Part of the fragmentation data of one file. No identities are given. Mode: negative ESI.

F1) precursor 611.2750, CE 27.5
96.9592;100, 96.9683;15, 78.9579;10

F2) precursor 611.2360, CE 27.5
59.0126;100, 89.0234;88, 71.0127;67, 179.0558;37, 101.0235;35, 119.0343;32, 113.0236;29, 161.0240;16, 85.0284;13, 143.0343;9, 161.0448;8, 135.0447;8, 133.0290;7, 72.9919;6, 449.2746;6, 87.0078;5, 95.0130;5, 145.0288;5, 58.0048;5, 73.0284;4, 149.0451;4, 125.0237;4, 179.0344;4, 392.1233;4, 151.0398;4, 83.0126;4, 61.9871;3, 131.0345;3

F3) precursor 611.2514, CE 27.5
611.2506;100, 93.0336;73, 327.1609;65, 145.0289;32, 583.2565;31, 152.9952;19, 78.9580;17, 146.0368;16, 421.2026;15, 173.0240;14, 295.2289;13, 315.1604;9, 328.1648;7, 201.0193;6, 355.1549;6, 241.0118;6, 449.1958;6, 267.0668;6, 147.0446;6, 161.0232;5, 174.0319;5, 584.2611;4, 195.1391;4, 277.2177;4, 326.1536;4, 175.0387;3, 96.9682;3, 163.0387;3

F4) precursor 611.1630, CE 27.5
151.0031;100, 285.0411;91, 611.1628;37, 107.0130;23, 151.0393;20, 65.0021;20, 123.0443;11, 83.0128;9, 125.0237;8, 286.0445;8, 178.9984;6, 135.0445;6, 459.1517;6, 133.0287;5, 152.0099;5, 150.0316;5, 199.0394;4, 485.1337;4, 303.0528;4, 241.0512;4, 169.0139;3

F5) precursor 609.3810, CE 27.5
299.1658;100, 145.0289;42, 309.2078;20, 291.1971;12, 300.1691;10, 117.0337;7

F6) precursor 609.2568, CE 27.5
149.0602;100, 425.1461;17, 161.0238;13, 300.0281;10, 609.2612;10, 353.1247;9, 271.0253;7, 183.1022;6, 150.0636;5, 61.9872;4, 133.0288;4, 301.0347;4

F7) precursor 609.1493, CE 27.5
145.0289;100, 330.0385;52, 287.0208;45, 146.0323;42, 117.0337;26, 315.0159;23, 301.0360;22, 271.0257;19, 302.0433;18, 300.0282;18, 59.0126;18, 331.0448;17, 313.0363;16, 462.1725;16, 161.0239;15, 285.0414;15, 463.1752;14, 135.0447;13, 259.0247;12, 71.0127;12, 270.0175;10, 243.0300;10, 147.0339;9, 215.0356;9, 151.0030;9, 118.0374;9, 89.0235;8, 273.0409;8

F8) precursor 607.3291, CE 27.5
211.0764;100, 210.0686;9, 212.0797;7, 59.0126;6

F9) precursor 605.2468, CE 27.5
443.1931;100, 605.2479;89, 71.0127;67, 101.0235;50, 59.0127;34, 473.2037;34, 85.0284;32, 113.0236;31, 73.0284;24, 311.1509;21, 161.0451;19, 89.0234;17, 161.0240;16, 99.0078;14, 444.1966;12, 83.0128;11, 133.0288;7, 145.0289;6, 95.0128;5, 87.0077;5, 125.0238;5, 159.0297;5, 112.0158;5, 119.0343;4, 143.0343;4, 55.0177;4, 474.2080;4, 135.0445;4

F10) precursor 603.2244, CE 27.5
603.2247;100, 355.1557;26, 201.0191;23, 173.0238;14, 175.0396;13, 174.0319;9, 407.0761;6, 189.0556;5, 307.1923;5, 199.0393;5, 123.0447;5, 109.0288;4, 356.1577;4, 541.2219;4, 397.1680;4, 451.1771;4, 145.0292;4, 363.0874;4, 59.0126;3, 371.1880;3, 172.0522;3, 213.0553;3, 559.2363;3, 147.0444;3, 161.0232;3, 209.1181;3, 247.0612;3, 243.0292;2

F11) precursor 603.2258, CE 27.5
603.2248;100, 407.0779;23, 175.0398;16, 243.0302;12, 161.0240;9, 109.0288;6, 255.0305;6, 137.0237;5, 165.0186;5, 125.0239;5, 174.0322;5, 201.0195;5, 123.0445;4, 173.0238;4, 392.1227;4, 147.0443;3, 451.1780;3, 199.0399;3, 283.0238;3, 215.0359;3, 231.0302;3, 163.0395;3, 213.0556;3, 449.0900;3, 151.0391;2, 159.0444;2, 187.0397;2, 227.0347;2

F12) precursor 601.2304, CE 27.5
165.0553;100, 150.0317;90, 195.0661;69, 387.1458;32, 475.1772;27, 149.0238;27, 375.1458;26, 179.0710;20, 523.1984;18, 553.2090;16, 122.0367;13, 164.0473;13, 146.0367;11, 601.2300;9, 180.0428;9, 312.1005;9, 297.0775;8, 327.1252;8, 460.1545;7, 295.0978;7, 373.1299;7, 121.0288;5, 309.0775;5, 165.0189;5, 166.0591;5, 151.0349;4, 196.0694;4, 476.1793;4

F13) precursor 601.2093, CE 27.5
273.0411;100, 301.0360;77, 245.0458;64, 151.0031;54, 206.9934;38, 178.9982;23, 152.0110;21, 93.0336;20, 107.0129;18, 208.0011;15, 283.0255;14, 65.0021;11, 257.0459;11, 163.0032;10, 83.0128;9, 255.0305;8, 274.0443;7, 201.0557;7, 125.0236;7, 161.0240;7, 302.0388;6, 229.0507;5, 63.0228;5, 124.0159;5, 135.0445;4, 169.0139;4, 246.0488;4, 117.0337;4

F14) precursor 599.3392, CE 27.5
299.1658;100, 145.0289;48, 300.1693;10, 117.0337;9, 599.3392;3

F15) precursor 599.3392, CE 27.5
299.1658;100, 145.0289;39, 300.1691;9, 117.0337;6, 121.0284;3

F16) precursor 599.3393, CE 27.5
599.3392;100, 145.0289;11, 263.0719;8, 445.2035;8, 147.0811;8, 299.1664;8, 223.0766;6, 237.0923;5, 117.0339;4, 93.0336;4, 264.0789;3, 235.0764;2, 291.0668;2, 119.0493;2, 151.1125;2, 417.2083;2, 163.0393;2, 265.0883;2, 281.0823;1, 153.1279;1, 121.0288;1, 143.0495;1, 221.0611;1, 446.2069;1, 171.0446;1, 300.1683;1, 222.0685;1, 224.0785;1

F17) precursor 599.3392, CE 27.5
599.3388;100, 145.0289;12, 299.1659;12, 445.2035;8, 263.0718;8, 237.0921;8, 223.0763;8, 93.0335;5, 117.0338;4, 281.0826;3, 119.0493;3, 235.0769;2, 291.0673;2, 264.0775;2, 147.0811;2, 417.2085;2, 265.0877;2, 153.1273;2, 446.2048;2, 151.1118;1, 171.0445;1, 300.1690;1, 221.0602;1, 247.0766;1, 163.0394;1, 211.0760;1, 121.0286;1, 222.0686;1

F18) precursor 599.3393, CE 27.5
299.1658;100, 145.0289;40, 300.1693;10, 117.0338;7

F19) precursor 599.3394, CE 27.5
299.1658;100, 145.0289;42, 300.1692;9, 117.0337;7

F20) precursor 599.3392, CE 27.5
211.0764;100, 210.0687;11, 212.0797;7, 599.3388;7, 445.2030;6, 417.2079;5, 263.0717;3

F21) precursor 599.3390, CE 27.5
299.1659;100, 145.0287;29, 300.1688;10, 117.0334;4

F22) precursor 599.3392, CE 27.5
599.3390;100, 145.0288;10, 211.0763;9, 299.1657;9, 263.0719;7, 223.0765;6, 237.0925;6, 445.2025;6, 93.0335;4, 117.0338;3, 291.0671;3, 119.0494;2, 281.0827;2, 212.0799;2, 264.0784;2, 235.0766;2, 265.0873;1, 417.2101;1, 153.1275;1, 446.2048;1, 151.1120;1, 210.0679;1, 222.0681;1, 300.1688;1, 143.0497;1, 221.0607;1, 171.0442;1, 247.0767;1

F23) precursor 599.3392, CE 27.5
599.3391;100, 445.2029;38, 417.2078;25, 263.0719;20, 299.1657;10, 145.0289;10, 291.0676;7, 223.0764;7, 93.0335;6, 446.2060;6, 237.0921;6, 235.0769;5, 403.1914;5, 264.0770;4, 117.0337;4, 418.2114;4, 247.0763;2, 221.0602;2, 119.0495;2, 171.0445;2, 151.1124;2, 265.0863;2, 281.0824;1, 445.1401;1, 323.1668;1, 211.0756;1, 417.1511;1

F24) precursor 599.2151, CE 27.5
165.0553;100, 150.0317;94, 195.0661;61, 385.1302;40, 149.0238;17, 373.1297;17, 355.1189;14, 122.0366;13, 599.2147;12, 325.0729;10, 343.1190;8, 328.0960;8, 339.0878;7, 313.0726;7, 340.0953;7, 180.0424;7, 309.0778;7, 355.0812;6, 569.2037;6, 367.1193;5, 163.0398;5, 294.0534;4, 354.1113;4, 121.0288;4, 295.0614;4, 386.1347;4, 403.1400;4, 164.0471;4

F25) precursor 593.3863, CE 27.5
593.3864;100, 59.0127;44, 439.2500;37, 411.2550;31, 93.0336;24, 211.0764;11, 333.2079;9, 440.2500;5, 197.0600;5, 421.2388;5, 395.2612;5, 393.2450;5, 296.1425;4, 171.0445;4, 185.0606;4, 145.0289;4, 345.2082;3, 301.2181;3, 412.2594;3, 151.1122;3, 270.1628;2, 289.2170;2, 153.1277;2, 211.0407;2, 119.0495;2, 121.0287;2, 78.9579;2, 257.1562;1

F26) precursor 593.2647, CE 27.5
593.2639;100, 80.9641;56, 79.9563;22, 225.0076;18, 94.9798;14, 164.9856;9, 61.9872;9, 152.9857;7, 284.0326;7, 71.0127;6, 285.0418;6, 78.9847;6, 59.0125;5, 148.9906;5, 255.0296;5, 96.9590;4, 134.9749;4, 206.9965;4, 122.9747;4, 299.0440;3, 87.0076;3, 101.0232;3, 106.9799;3, 119.0493;3, 125.0235;2, 78.9578;2, 182.9966;2, 520.3034;2

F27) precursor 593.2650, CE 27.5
593.2648;100, 80.9641;48, 79.9563;28, 225.0076;15, 94.9799;12, 164.9859;9, 152.9858;6, 71.0127;5, 78.9848;5, 148.9908;4, 134.9752;4, 122.9752;4, 299.0448;4, 206.9967;3, 106.9800;3, 101.0235;3, 125.0236;3, 182.9962;2, 455.1604;2, 243.0191;2, 87.0076;2, 284.0334;2, 399.0959;2, 495.1907;2, 96.9594;2, 255.0304;2, 73.0284;1

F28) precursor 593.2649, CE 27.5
593.2645;100, 80.9641;66, 225.0074;18, 94.9799;15, 164.9858;12, 79.9563;9, 152.9856;8, 71.0127;7, 148.9908;7, 78.9848;5, 122.9749;5, 134.9751;4, 106.9799;4, 125.0237;3, 206.9964;3, 85.0284;3, 61.9871;3, 87.0078;3, 101.0234;3, 182.9967;3, 299.0461;2, 96.9593;2

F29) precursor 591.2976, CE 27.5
211.0765;100, 210.0687;9, 212.0803;8, 59.0126;4

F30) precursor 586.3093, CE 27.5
61.9872;100

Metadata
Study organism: Michelia maudiae
Instrument: Q Exactive
Study: Reference metabolome of Michelia maudiae, several tissues, redundant spectra removed
